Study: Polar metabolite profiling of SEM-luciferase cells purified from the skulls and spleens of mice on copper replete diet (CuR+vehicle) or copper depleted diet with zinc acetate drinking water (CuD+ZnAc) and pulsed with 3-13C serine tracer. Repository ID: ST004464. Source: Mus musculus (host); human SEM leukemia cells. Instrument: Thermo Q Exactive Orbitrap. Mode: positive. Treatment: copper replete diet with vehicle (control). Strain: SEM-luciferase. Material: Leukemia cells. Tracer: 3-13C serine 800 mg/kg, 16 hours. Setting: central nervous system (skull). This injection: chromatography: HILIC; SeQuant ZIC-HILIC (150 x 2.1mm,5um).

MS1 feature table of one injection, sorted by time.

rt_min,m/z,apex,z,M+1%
9.89,403.096,2.1e5,-,-
9.89,124.039,1.4e5,-,-
9.89,267.076,1.1e5,-,-
9.89,461.181,9.9e4,-,-
9.89,356.263,9.7e4,-,-
9.89,214.142,8.8e4,-,-
9.91,248.081,2.4e5,-,-
9.91,459.876,2.2e5,-,-
9.91,466.067,1.9e5,-,-
9.91,336.880,1.7e5,-,-
9.91,396.177,1.7e5,-,-
9.91,368.297,1.4e5,-,-
9.91,353.091,1.2e5,-,-
9.91,118.090,1.1e5,-,-
9.91,120.044,9.7e4,-,-
9.91,391.067,9.7e4,-,-
9.91,234.144,9.0e4,-,-
9.93,263.116,7.2e5,-,-
9.93,339.329,4.6e5,-,-
9.93,476.064,3.0e5,-,-
9.93,104.104,2.7e5,-,-
9.93,424.066,2.5e5,-,-
9.93,300.027,2.5e5,-,-
9.93,128.034,1.8e5,-,-
9.93,184.066,1.7e5,-,-
9.93,370.149,1.4e5,-,-
9.93,443.917,1.4e5,-,-
9.93,481.855,1.4e5,-,-
9.93,419.091,1.3e5,-,-
9.93,208.168,1.3e5,-,-
9.93,271.037,1.3e5,-,-
9.93,419.059,1.2e5,-,-
9.93,424.341,1.2e5,-,-
9.93,432.255,1.1e5,-,-
9.93,106.049,1.1e5,-,-
9.93,236.091,1.1e5,-,-
9.93,527.923,1.0e5,-,-
9.93,261.061,9.6e4,-,-
9.93,375.073,8.8e4,-,-
9.93,325.029,8.6e4,-,-
